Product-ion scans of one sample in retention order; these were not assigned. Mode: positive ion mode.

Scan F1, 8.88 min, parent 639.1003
strong (>30%): 207.1361 364.7406 423.3711 497.3401 635.4155 635.4578 637.4442 639.1006
medium (5-30%): 87.0408 636.4484

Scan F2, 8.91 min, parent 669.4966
strong (>30%): 669.4903
medium (5-30%): 389.2301 665.9513 667.4979
weak (<5%): 117.0871 223.0439 255.1293 309.1052 399.1197 667.3978

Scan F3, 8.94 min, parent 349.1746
strong (>30%): 152.0894 184.8858 187.1471 244.0704 273.0648 273.1463 289.0896 293.1638 347.1798

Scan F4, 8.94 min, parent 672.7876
strong (>30%): 669.4868
medium (5-30%): 177.0972 177.1615 347.2054 389.2513 411.3579 669.6329 670.4563 670.4996 672.7849

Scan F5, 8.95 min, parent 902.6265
strong (>30%): 899.6284 902.6241
medium (5-30%): 85.0409 161.1089 176.0784 291.2245 899.6747 900.1457 900.6385 900.7356

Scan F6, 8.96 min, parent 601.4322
strong (>30%): 411.3603 412.3659
medium (5-30%): 108.0824 186.1242 317.1757 318.1737 319.1788 413.3786 599.4016 599.4796

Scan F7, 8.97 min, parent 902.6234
strong (>30%): 902.6248
medium (5-30%): 157.1190 216.1036 306.8622 371.7705 507.3485 895.1667 899.6166 899.6781 900.6310

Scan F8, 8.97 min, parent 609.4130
strong (>30%): 588.5262 609.4102
medium (5-30%): 261.2416 282.2829 309.3304 570.5186 589.5463 599.5137 606.6006 607.5916

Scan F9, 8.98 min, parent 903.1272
strong (>30%): 903.1275
medium (5-30%): 175.1295 389.2631 531.3822 622.3970 899.0917 899.6182 900.7308 901.5887 901.6265

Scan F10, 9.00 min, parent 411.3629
strong (>30%): 411.3645
medium (5-30%): 147.0237 397.4158 409.2178 409.3893
weak (<5%): 131.0864 137.0595 149.1335 243.1866 281.2692

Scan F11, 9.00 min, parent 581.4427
strong (>30%): 581.4373
medium (5-30%): 125.0948 217.1055 280.2589 301.2127 310.3133 341.3058 483.3927 578.5731 579.5448

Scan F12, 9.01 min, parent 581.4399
strong (>30%): 581.4403
medium (5-30%): 95.0847 133.0825 159.0981 296.2550 299.1695 578.4275 578.5633 579.4589 579.5558

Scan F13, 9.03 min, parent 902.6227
strong (>30%): 902.6232
medium (5-30%): 262.1945 293.1119 645.4023 673.4969 851.5601 898.6910 900.6403
weak (<5%): 195.1421 344.9120

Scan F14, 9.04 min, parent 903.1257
strong (>30%): 901.6232 903.1235
medium (5-30%): 211.1261 226.1681 291.2118 389.2494 646.7148 842.1755 900.1524 900.6294

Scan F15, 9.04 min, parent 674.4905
strong (>30%): 672.7866 674.4904
medium (5-30%): 139.0617 267.1173 389.2612 457.2961 603.4269 671.4839 671.5471 672.5566

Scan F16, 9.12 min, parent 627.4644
strong (>30%): 624.0314 624.4601
medium (5-30%): 190.8979 331.2195 395.9715 542.0101 624.6236 625.0366 625.4816 625.5126

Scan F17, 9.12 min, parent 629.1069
strong (>30%): 99.0806 137.1059 175.1351 186.1244 190.9072 215.1476 227.1277 626.4838 627.3009 627.4878

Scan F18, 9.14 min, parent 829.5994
strong (>30%): 829.5982
medium (5-30%): 117.0901 317.2096 482.3565 497.3293 559.3925 722.1374 826.5603 827.6736 827.8701

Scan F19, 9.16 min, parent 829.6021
strong (>30%): 829.6016
medium (5-30%): 207.1517 225.1629 235.1574 650.5847 686.4548 736.4899 825.6529 826.5941 827.6368

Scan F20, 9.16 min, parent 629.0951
strong (>30%): 629.0926
medium (5-30%): 79.0647 117.0907 267.1717 282.2820 289.1747 308.2543 499.4107 625.9307 626.9335

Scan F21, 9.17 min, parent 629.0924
strong (>30%): 629.0934
medium (5-30%): 166.1286 190.9020 215.8804 233.1996 391.7822 612.8239 625.5000 626.4601 627.4653

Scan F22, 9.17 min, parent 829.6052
strong (>30%): 829.6032
medium (5-30%): 391.2898 770.8620 812.2260 825.5750 826.0372 826.6629 826.8214 827.5726 827.6259

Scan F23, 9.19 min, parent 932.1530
strong (>30%): 932.1429
medium (5-30%): 163.0939 445.0606 763.5295 764.5187 809.0598 880.6133 929.6917 930.1536 930.6405

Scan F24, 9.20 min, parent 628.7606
strong (>30%): 628.7560
medium (5-30%): 115.0729 185.1369 190.9023 345.1961 428.2364 625.4495 625.5048 625.6123 626.0404

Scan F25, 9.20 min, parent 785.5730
strong (>30%): 785.5761
medium (5-30%): 117.0913 431.2746 782.0457 782.2861 782.6365 782.6904 783.5468 783.5825 783.8651

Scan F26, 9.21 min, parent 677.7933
strong (>30%): 674.4966 674.9905 675.4971 677.8018
medium (5-30%): 137.1105 263.1677 371.3661 442.1536 491.3114 675.9991

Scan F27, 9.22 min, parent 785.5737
strong (>30%): 785.5679
medium (5-30%): 137.1071 166.1254 196.1422 207.0239 326.8775 412.3644 782.5215 783.0664 783.5711

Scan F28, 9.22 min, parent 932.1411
strong (>30%): 932.1428
medium (5-30%): 175.1339 284.2148 371.2523 761.5549 834.6074 900.7185 929.1822 929.6629 929.7044

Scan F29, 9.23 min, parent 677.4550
strong (>30%): 674.4940 675.0003 675.5108 677.4632
medium (5-30%): 175.1251 302.2036 303.1858 466.3341 525.4537 622.4147

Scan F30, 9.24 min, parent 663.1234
strong (>30%): 663.1187
medium (5-30%): 99.0793 117.0907 186.1228 195.1507 233.1727 659.4833 661.4307 661.4724 661.5062
